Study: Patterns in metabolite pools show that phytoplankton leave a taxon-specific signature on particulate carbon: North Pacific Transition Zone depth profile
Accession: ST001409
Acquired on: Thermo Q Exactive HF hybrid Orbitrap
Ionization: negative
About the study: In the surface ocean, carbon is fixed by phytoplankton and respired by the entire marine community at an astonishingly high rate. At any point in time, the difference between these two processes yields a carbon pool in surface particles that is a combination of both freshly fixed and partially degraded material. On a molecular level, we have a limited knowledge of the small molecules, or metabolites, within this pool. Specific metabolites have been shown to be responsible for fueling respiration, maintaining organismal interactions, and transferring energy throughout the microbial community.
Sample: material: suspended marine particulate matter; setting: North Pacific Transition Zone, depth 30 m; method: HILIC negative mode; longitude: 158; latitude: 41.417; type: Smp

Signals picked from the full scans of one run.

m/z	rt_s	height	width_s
102.055	10	2.0e5	58
157.015	10	1.4e5	7
128.034	10	1.2e5	6
129.055	11	2.1e5	7
60.974	11	1.8e5	5
61.017	12	4.1e5	8
238.109	13	1.3e5	21
99.044	13	1.1e5	9
151.039	14	1.5e5	21
246.058	14	9.4e4	6
334.897	15	1.6e5	12
60.957	16	4.2e5	21
256.086	16	1.3e5	21
136.051	16	1.2e5	14
250.037	17	2.5e5	45
212.835	17	1.9e5	4
127.039	17	1.3e5	7
227.618	19	2.4e5	8
124.001	19	1.5e5	7
113.060	19	9.4e4	7
249.970	20	1.5e5	23
227.202	20	1.4e5	24
160.911	21	1.7e5	74
226.054	21	1.5e5	17
105.935	21	1.3e5	13
143.071	21	1.2e5	9
61.005	23	1.5e5	10
95.979	23	1.1e5	7
117.091	24	9.2e4	6
60.974	26	2.1e5	5
157.015	26	1.7e5	31
81.045	26	1.1e5	7
61.002	27	5.9e5	9
61.027	27	3.9e5	24
61.037	29	2.0e5	24
154.087	30	1.1e5	6
227.614	31	2.4e5	12
428.838	31	1.2e5	8
272.019	32	2.2e5	36
89.023	32	1.8e5	72
158.008	32	1.1e5	9
125.899	33	2.8e5	13
91.039	33	1.2e5	14
60.974	34	2.8e5	10
61.010	34	2.4e5	24
312.012	34	2.0e5	70
346.872	34	1.2e5	17
227.609	36	2.2e5	14
114.019	37	1.0e5	6
76.969	39	1.1e5	11
110.035	39	1.0e5	8
117.091	40	1.2e5	5
61.036	41	3.4e5	48
132.056	42	4.4e5	8
171.066	42	1.6e5	21
60.977	43	2.0e5	14
151.039	43	1.5e5	21
194.906	43	1.0e5	7
61.027	44	3.0e5	9
256.086	45	1.5e5	27
169.123	46	9.5e4	5
95.979	47	1.2e5	5
92.024	48	1.4e5	7
188.939	49	1.2e5	13
61.009	50	2.0e5	31
123.055	50	1.8e5	14
76.969	50	1.5e5	8
61.037	50	1.4e5	9
227.605	52	2.3e5	16
199.170	54	1.1e5	6
61.003	56	4.5e5	6
61.017	57	4.5e5	5
61.027	58	3.7e5	29
238.128	58	1.4e5	9
72.992	58	1.3e5	27
60.974	60	1.8e5	10
227.599	62	2.3e5	16
428.837	63	2.0e5	58
78.918	63	1.4e5	31
216.830	63	1.3e5	8
130.930	63	1.2e5	37
82.029	65	2.3e5	6
98.024	65	1.7e5	30
151.039	65	1.3e5	10
346.873	65	9.7e4	6
228.932	66	1.7e5	20
154.087	67	1.3e5	55
91.039	67	1.2e5	17
132.056	68	3.9e5	5
212.835	70	2.4e5	25
61.998	70	2.2e5	11
104.042	71	1.3e5	13
60.957	73	3.0e5	23
61.037	73	1.7e5	13
213.073	74	1.5e5	76
123.901	75	4.7e5	78
227.594	75	2.2e5	26
76.969	75	1.2e5	10
60.957	76	4.1e5	32
199.170	76	9.8e4	8
157.050	77	1.4e5	43
100.039	77	1.4e5	31
114.019	77	1.1e5	5
82.040	78	5.6e5	4
132.056	78	4.9e5	6
123.055	78	3.3e5	6
120.056	78	3.1e5	9
124.051	78	2.7e5	18
81.045	78	2.1e5	41
171.066	78	1.8e5	25
95.024	78	1.5e5	5
95.979	78	1.1e5	8
167.053	80	1.4e5	6
426.839	81	2.2e5	52
101.023	81	1.1e5	5
61.007	82	2.5e5	16
256.086	82	1.7e5	23
134.894	82	1.2e5	7
157.015	83	1.5e5	114
61.018	84	4.8e5	28
60.974	84	1.8e5	33
130.930	85	1.1e5	17
72.992	86	1.8e5	18
64.000	86	1.4e5	16
111.019	87	1.3e5	11
560.877	87	1.3e5	16
192.046	88	3.5e5	7
312.012	88	1.6e5	8
355.099	88	1.1e5	18
119.034	88	8.1e4	8
78.918	92	1.6e5	8
216.830	92	1.1e5	19
143.071	92	1.0e5	6
144.964	93	3.5e5	4
328.159	93	2.4e5	5
253.218	93	1.1e5	4
139.006	93	8.3e4	5
325.203	94	3.5e5	5
300.128	94	2.5e5	4
76.969	94	1.3e5	6
167.054	94	1.1e5	4
91.029	95	2.9e5	6
61.004	95	2.8e5	13
322.244	95	2.7e5	5
227.590	95	2.3e5	23
317.213	95	2.1e5	5
194.062	95	1.8e5	4
227.202	96	3.7e5	6
60.979	96	2.1e5	46
293.177	97	4.9e5	5
278.144	97	3.0e5	5
313.182	97	2.8e5	7
380.250	97	2.2e5	7
239.060	97	9.9e4	5
100.039	97	9.7e4	7
199.170	98	5.7e5	7
291.197	98	5.0e5	5
289.145	98	2.1e5	5
329.176	98	1.6e5	8
315.197	98	1.6e5	10
396.245	98	1.3e5	5
347.187	98	4.3e5	14
60.979	98	2.4e5	20
352.219	98	1.6e5	5
261.150	98	1.1e5	7
158.008	98	9.5e4	9
337.239	99	5.6e5	7
305.177	99	5.6e5	7
359.224	99	4.6e5	7
247.134	99	3.7e5	5
307.192	99	3.4e5	7
375.219	99	2.2e5	10
336.224	99	2.2e5	11
269.213	99	1.8e5	5
207.051	100	5.1e5	5
185.154	100	3.6e5	6
162.982	100	3.1e5	5
79.956	100	1.2e5	5
401.089	101	4.4e5	8
311.187	101	3.0e5	5
370.229	101	2.3e5	10
345.172	101	1.4e5	7
354.234	102	4.2e5	15
355.250	102	3.1e5	10
233.119	102	2.9e5	6
195.051	102	2.5e5	6
363.182	102	2.0e5	17
560.877	102	1.4e5	6
249.150	102	1.3e5	6
263.129	103	2.7e5	5
201.051	103	1.5e5	5
61.017	104	5.5e5	15
382.265	104	3.9e5	7
209.095	104	2.0e5	5
348.190	104	1.1e5	5
309.208	105	3.0e5	10
165.040	105	2.0e5	7
321.172	105	1.4e5	9
214.081	105	1.0e5	13
60.870	106	6.3e5	5
